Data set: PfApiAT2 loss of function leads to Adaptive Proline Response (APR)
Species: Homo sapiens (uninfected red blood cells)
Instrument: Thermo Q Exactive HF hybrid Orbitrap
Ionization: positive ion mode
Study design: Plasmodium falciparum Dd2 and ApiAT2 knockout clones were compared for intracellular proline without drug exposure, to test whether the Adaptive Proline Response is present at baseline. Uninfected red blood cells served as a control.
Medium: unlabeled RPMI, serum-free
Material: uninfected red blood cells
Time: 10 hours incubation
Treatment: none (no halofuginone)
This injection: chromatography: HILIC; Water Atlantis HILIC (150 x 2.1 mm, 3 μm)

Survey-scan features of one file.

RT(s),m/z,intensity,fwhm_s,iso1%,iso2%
114,155.106,2.4e5,8,-,-
115,325.118,5.9e5,2,17,-
115,484.163,4.2e5,6,-,-
115,564.535,3.9e5,2,46,-
115,546.524,3.5e5,2,40,-
115,229.143,3.2e5,3,-,-
115,281.128,2.5e5,2,-,-
115,239.164,2.5e5,5,-,-
115,255.159,2.4e5,6,-,-
115,74.096,1.1e6,6,-,-
115,99.044,2.7e5,6,-,-
115,215.127,2.4e5,3,-,-
115,269.128,2.2e6,7,18,-
115,146.060,4.1e5,2,-,-
115,303.289,4.1e5,3,20,-
115,368.389,3.1e5,2,-,-
116,399.250,2.0e6,2,19,-
116,560.501,7.8e5,2,39,-
116,289.273,4.3e5,3,-,-
116,518.493,2.3e5,3,-,-
117,275.258,9.3e5,3,19,-
117,703.706,7.1e5,3,46,24
117,164.107,3.9e5,3,-,-
117,352.356,3.1e5,3,-,-
117,388.354,2.9e5,2,-,-
117,136.021,2.7e5,5,-,-
117,409.174,1.4e6,3,22,-
117,75.074,1.1e6,3,-,-
117,322.318,7.4e5,3,-,-
117,75.185,4.7e5,3,-,-
117,75.073,3.5e5,3,-,-
118,561.310,2.7e5,4,-,-
118,724.526,3.0e5,2,-,-
118,84.835,2.7e5,3,-,-
118,261.242,2.4e5,3,-,-
118,612.252,1.5e6,7,-,-
118,226.180,1.3e6,3,13,-
118,244.190,9.9e5,3,24,-
118,84.584,9.6e5,3,-,-
118,673.659,8.0e5,3,64,-
118,324.325,5.7e5,3,21,-
118,227.128,4.6e5,8,-,-
118,226.216,4.2e5,3,-,-
118,125.090,4.1e5,16,-,-
118,313.329,3.9e5,3,-,-
118,509.279,3.8e5,4,31,-
118,237.185,3.7e5,5,-,-
118,303.304,3.7e5,3,-,-
118,208.169,3.6e5,3,-,-
118,356.279,3.6e5,3,-,-
118,240.232,3.5e5,2,-,-
118,408.307,3.0e5,2,-,-
118,337.637,2.5e5,3,-,-
118,191.143,2.4e5,3,-,-
118,254.248,2.4e5,5,-,-
118,170.154,2.3e5,5,-,-
118,74.096,1.1e6,2,-,-
118,120.056,6.2e5,2,-,-
118,290.159,2.3e5,4,-,-
119,358.308,4.8e5,3,-,-
119,312.326,1.4e6,3,-,-
119,647.644,9.5e5,2,50,22
119,247.227,4.3e5,3,-,-
119,542.250,4.2e5,3,37,-
120,478.197,8.3e5,3,30,-
120,271.107,3.6e5,2,22,-
120,645.291,2.7e5,3,-,-
120,269.174,2.3e5,8,-,-
120,192.138,1.2e6,2,13,-
120,282.279,6.9e5,3,22,-
120,233.211,2.6e5,3,-,-
121,329.149,7.5e5,6,-,-
121,347.315,5.3e5,3,20,-
121,284.294,4.4e5,3,22,-
121,448.186,2.8e5,3,31,-
121,390.313,2.4e5,3,-,-
121,350.326,7.6e5,3,19,-
121,364.341,4.8e5,3,24,-
121,333.299,7.6e5,4,-,-
121,191.164,2.3e5,2,-,-
121,399.394,7.6e5,3,26,-
122,212.201,1.2e6,3,14,-
122,256.117,1.1e6,4,13,-
122,224.092,9.2e5,3,13,-
122,395.363,4.6e5,3,26,-
122,287.139,4.6e5,3,21,-
122,184.097,4.0e5,2,-,-
122,152.070,3.5e5,5,-,-
122,340.320,3.0e5,3,-,-
122,374.302,1.6e6,3,20,-
122,249.206,1.4e6,2,14,-
122,345.144,9.4e5,4,24,-
122,532.355,7.4e5,4,33,-
122,627.244,6.7e5,5,47,14
122,397.378,6.0e5,2,27,-
122,361.175,5.5e5,2,29,-
122,256.263,5.0e5,2,20,-
122,228.232,4.7e5,3,17,-
122,179.107,3.3e5,8,-,-
122,113.060,3.1e5,7,-,-
122,171.138,3.0e5,3,-,-
122,335.294,3.0e5,3,-,-
122,225.196,2.9e5,5,-,-
122,359.160,2.6e5,3,-,-
122,277.201,2.5e5,2,-,-
122,173.154,3.0e5,2,-,-
122,278.247,2.3e5,3,-,-
122,338.333,2.7e5,2,-,-
123,307.247,1.4e6,2,20,-
123,326.305,1.2e6,2,20,-
123,355.063,1.2e6,3,23,-
123,169.086,6.9e5,4,-,-
123,324.274,4.0e5,2,-,-
123,305.268,3.0e5,3,-,-
123,253.143,2.3e5,7,-,-
123,166.086,1.9e6,2,10,-
123,400.305,1.1e6,2,25,-
123,324.289,8.7e5,2,21,-
123,366.300,7.1e5,3,25,-
123,308.279,6.0e5,2,-,-
123,348.289,5.0e5,2,-,-
123,151.096,4.8e5,5,-,-
123,139.075,3.8e5,7,-,-
123,285.123,3.2e5,4,-,-
123,165.091,3.1e5,8,-,-
123,383.279,3.0e5,2,-,-
123,365.289,2.9e5,3,-,-
123,209.117,2.7e5,7,-,-
123,376.305,2.6e5,2,-,-
123,283.153,2.5e5,6,-,-
123,123.081,1.7e6,6,-,-
123,631.275,1.4e6,3,36,-
123,291.252,1.1e6,2,17,-
123,183.101,9.0e5,4,-,-
123,367.209,7.3e5,3,-,-
123,233.174,7.0e5,2,-,-
123,319.298,6.8e5,7,27,-
123,251.164,5.5e5,4,-,-
123,382.316,5.3e5,2,-,-
123,394.352,5.3e5,2,-,-
123,97.065,5.1e5,7,-,-
123,308.294,5.0e5,3,-,-
123,153.091,4.5e5,7,-,-
123,225.148,3.7e5,4,-,-
123,371.123,3.4e5,3,-,-
123,139.111,3.3e5,5,-,-
123,181.122,2.9e5,7,-,-
123,223.169,2.4e5,4,-,-
123,149.096,2.3e5,5,-,-
123,235.190,2.3e5,2,-,-
124,250.177,2.0e6,2,12,-
124,291.216,1.7e6,2,18,-
124,370.331,1.5e6,2,32,-
124,200.201,8.8e5,2,13,-
124,273.253,8.0e5,3,-,-
124,277.237,7.2e5,2,-,-
124,101.060,7.1e5,2,-,-
124,267.159,6.4e5,4,-,-
124,613.265,5.2e5,2,37,-
124,135.117,4.5e5,3,-,-
124,494.192,4.5e5,3,-,-
124,354.248,4.5e5,2,-,-
124,209.153,4.3e5,3,-,-
124,308.243,4.2e5,2,-,-
124,127.075,3.9e5,3,-,-
124,279.180,3.5e5,2,-,-
124,221.190,3.5e5,2,-,-
124,294.263,3.3e5,2,-,-
124,408.368,3.2e5,2,-,-
124,450.202,3.1e5,2,-,-
124,237.185,2.8e5,3,-,-
124,440.358,2.7e5,2,-,-
124,337.222,2.7e5,2,-,-
124,253.179,2.7e5,7,-,-
124,480.176,2.5e5,3,-,-
124,254.211,2.1e6,2,-,-
124,109.101,1.8e6,2,-,-
124,163.133,1.8e6,75,-,-
124,268.227,1.5e6,2,17,-
124,368.315,1.4e6,3,23,-
124,350.305,1.3e6,3,26,-
124,183.078,1.2e6,2,-,-
124,347.160,1.0e6,3,21,-
124,229.180,1.0e6,3,13,-
124,240.195,9.6e5,2,-,-
124,234.162,9.0e5,2,-,-
124,496.208,8.1e5,2,28,-
124,121.101,8.0e5,3,-,-
124,133.101,7.8e5,2,-,-
124,380.336,7.3e5,2,20,-
124,115.076,7.2e5,3,-,-
124,215.164,7.0e5,2,-,-
124,239.200,6.9e5,2,-,-
124,331.128,6.9e5,2,-,-
124,198.076,6.8e5,3,-,-
124,141.091,6.6e5,4,-,-
124,482.228,6.5e5,2,-,-
124,129.091,6.5e5,2,-,-
124,137.096,6.4e5,3,-,-
124,391.149,6.1e5,2,-,-
124,151.112,6.1e5,3,-,-
124,147.117,6.0e5,2,-,-
124,167.107,6.0e5,5,-,-
124,424.362,5.5e5,2,29,-
124,111.081,5.4e5,3,-,-
124,123.117,4.9e5,3,-,-
124,172.169,4.9e5,2,-,-
124,235.154,4.6e5,2,-,-
124,154.086,4.6e5,3,-,-
124,163.148,4.6e5,3,-,-
124,599.250,4.6e5,5,34,-
124,368.264,4.4e5,2,-,-
124,149.132,4.4e5,2,-,-
124,363.310,4.3e5,2,-,-
124,169.122,4.3e5,3,-,-
124,298.274,4.0e5,2,-,-
124,437.373,3.9e5,2,-,-
124,107.086,3.7e5,3,-,-
124,157.122,3.5e5,2,-,-
124,384.310,3.5e5,2,-,-
124,673.285,3.3e5,2,36,-
124,83.086,3.3e5,2,-,-
124,386.326,3.1e5,2,-,-
124,366.285,3.1e5,1,-,-
124,373.139,3.0e5,2,-,-
124,266.211,3.0e5,2,-,-
124,282.204,3.0e5,2,-,-
124,239.211,2.8e5,2,-,-
124,389.134,2.8e5,5,-,-
124,99.081,2.7e5,2,-,-
124,283.107,2.7e5,3,-,-
124,266.172,2.6e5,3,-,-
124,111.117,2.6e5,2,-,-
124,645.291,2.6e5,2,-,-
124,143.106,2.5e5,2,-,-
124,155.047,2.5e5,2,-,-
124,195.088,2.5e5,2,-,-
124,359.123,2.4e5,1,-,-
124,581.239,2.4e5,2,-,-
124,194.081,2.4e5,2,-,-
124,364.284,2.3e5,2,-,-
124,382.295,2.3e5,3,-,-
124,181.026,1.8e6,2,-,-
124,361.139,1.5e6,2,22,-
124,488.358,1.4e6,2,29,-
124,95.086,1.3e6,2,-,-
124,372.347,1.2e6,2,34,-
124,444.332,1.2e6,2,27,-
124,362.253,7.3e5,2,20,-
124,381.203,7.0e5,2,27,34
124,198.053,6.2e5,2,-,-
124,229.193,6.1e5,3,-,-
124,195.138,5.5e5,3,-,-
124,81.070,5.2e5,3,-,-
124,296.258,5.0e5,2,-,-
124,438.378,4.9e5,2,-,-
124,258.206,4.8e5,2,-,-
124,165.127,3.3e5,3,-,-
124,127.112,2.8e5,5,-,-
124,311.221,2.7e5,2,-,-
124,377.134,2.7e5,2,-,-
124,279.093,2.7e5,2,-,-
124,177.127,2.5e5,4,-,-
124,317.113,2.4e5,2,-,-
124,89.060,2.4e5,17,-,-
124,313.118,2.4e5,3,-,-
124,496.420,2.3e5,1,-,-
124,161.132,1.4e6,2,15,-
124,149.931,1.2e6,2,-,-
124,532.384,9.8e5,2,33,-
124,155.106,9.4e5,3,-,-
124,528.234,9.1e5,2,31,-
124,151.148,8.0e5,2,-,-
124,119.086,6.9e5,3,-,-
124,375.154,6.1e5,2,25,-
124,347.242,6.1e5,2,-,-
124,272.222,5.9e5,3,-,-
124,183.138,4.9e5,2,-,-
124,468.389,4.8e5,2,-,-
124,328.321,4.6e5,2,-,-
124,107.070,4.4e5,19,-,-
124,237.148,4.2e5,3,-,-
124,172.133,4.2e5,4,-,-
124,682.560,3.9e5,2,51,42
124,319.128,3.5e5,2,-,-
124,245.138,3.3e5,2,-,-
124,512.415,3.3e5,2,-,-
124,230.175,3.2e5,2,-,-
124,238.216,3.2e5,3,-,-
124,280.263,3.2e5,5,-,-
124,464.181,3.1e5,3,-,-
124,283.144,3.1e5,3,-,-
124,245.174,3.0e5,2,-,-
124,113.096,2.7e5,3,-,-
124,360.060,2.7e5,2,-,-
124,153.054,2.6e5,2,-,-
124,223.133,2.6e5,5,-,-
124,225.185,2.5e5,3,-,-
124,452.394,2.4e5,2,-,-
124,351.237,2.3e5,2,-,-
124,426.321,2.3e5,1,-,-
124,235.169,2.3e5,7,-,-
125,147.931,1.4e6,2,-,-
125,227.212,1.1e6,2,-,-
125,207.159,1.0e6,4,-,-
125,212.165,9.5e5,2,-,-
125,212.092,9.3e5,3,-,-
125,188.958,8.7e5,2,-,-
125,190.957,7.7e5,2,-,-
125,186.149,6.7e5,2,-,-
125,700.571,6.4e5,2,49,-
125,576.410,5.9e5,2,27,-
125,397.382,4.9e5,2,-,-
125,109.065,4.8e5,3,-,-
125,329.232,4.1e5,2,-,-
125,217.107,3.9e5,9,-,-
125,165.164,3.8e5,2,-,-
125,390.284,3.7e5,2,-,-
125,255.215,3.4e5,2,-,-
125,208.170,3.4e5,2,-,-
125,300.289,3.4e5,2,-,-
125,125.096,3.3e5,7,-,-
125,180.175,3.1e5,2,-,-
125,105.070,2.9e5,2,-,-
125,85.065,2.8e5,3,-,-
125,293.210,2.8e5,2,-,-
125,207.138,2.8e5,5,-,-
125,302.102,2.7e5,2,-,-
125,482.405,2.7e5,2,-,-
125,229.143,2.5e5,5,-,-
125,313.237,2.5e5,2,-,-
125,137.132,2.4e5,2,-,-
125,118.065,1.1e6,4,11,-
125,198.149,8.2e5,2,-,-
125,210.185,6.1e5,1,-,-
125,181.159,5.8e5,2,-,-
125,97.101,4.9e5,2,-,-
125,199.169,4.7e5,3,-,-
125,603.535,4.2e5,2,44,-
125,282.242,3.2e5,2,-,-
125,601.519,3.0e5,1,-,-
125,520.509,2.8e5,4,-,-
125,213.196,2.5e5,1,-,-
125,270.242,2.4e5,2,-,-
125,165.113,2.3e5,10,-,-
125,577.519,6.2e5,3,56,-
125,575.503,5.9e5,2,41,-
125,170.117,2.6e5,5,-,-
125,430.262,2.3e5,4,-,-
125,215.089,2.5e5,1,-,-
126,170.154,2.4e5,9,-,-
126,130.159,1.8e6,2,-,-
126,186.213,3.2e5,3,-,-
127,104.107,4.4e5,3,-,-
127,83.060,3.2e5,8,-,-
127,147.076,2.9e5,13,-,-
127,340.348,2.3e5,6,-,-
127,214.100,3.4e5,19,-,-
127,165.087,3.2e5,12,-,-
128,214.079,3.3e5,10,-,-
128,230.140,1.6e6,12,-,-
128,284.331,1.3e6,9,-,-
128,118.065,1.0e6,15,-,-
128,186.213,5.0e5,5,-,-
128,340.047,5.0e5,1,-,-
128,550.629,4.1e5,6,-,-
128,446.053,3.4e5,7,-,-
128,444.056,3.4e5,1,-,-
128,448.050,2.9e5,3,-,-
128,166.097,2.9e5,15,-,-
128,227.033,2.7e5,12,-,-
128,122.081,2.7e5,9,-,-
128,83.576,2.4e5,6,-,-
128,362.341,2.3e5,5,-,-
128,214.081,2.9e5,8,-,-
129,146.081,3.3e5,17,-,-
130,334.326,4.5e5,7,-,-
130,73.065,2.9e5,9,-,-
130,334.331,6.2e5,7,18,-
131,215.089,2.6e5,5,-,-
131,187.219,3.7e5,4,-,-
131,232.075,6.0e5,8,-,-
131,363.237,5.2e5,10,-,-
131,338.050,4.9e5,9,-,-
131,114.030,3.0e5,13,-,-
131,128.046,2.6e5,8,-,-
131,285.334,2.6e5,9,-,-
131,145.061,2.4e5,8,-,-
131,336.052,2.4e5,5,-,-
132,108.081,6.9e5,20,-,-
132,80.948,4.5e5,16,-,-
133,164.092,2.3e5,45,-,-
134,102.128,7.0e5,2,-,-
134,462.349,2.6e5,13,33,-
135,186.214,2.6e5,3,-,-
135,130.159,9.0e5,33,-,-
136,102.128,9.1e5,15,-,-
136,208.060,2.7e5,14,-,-
140,272.222,2.2e5,10,-,-
140,487.297,8.9e5,9,-,-
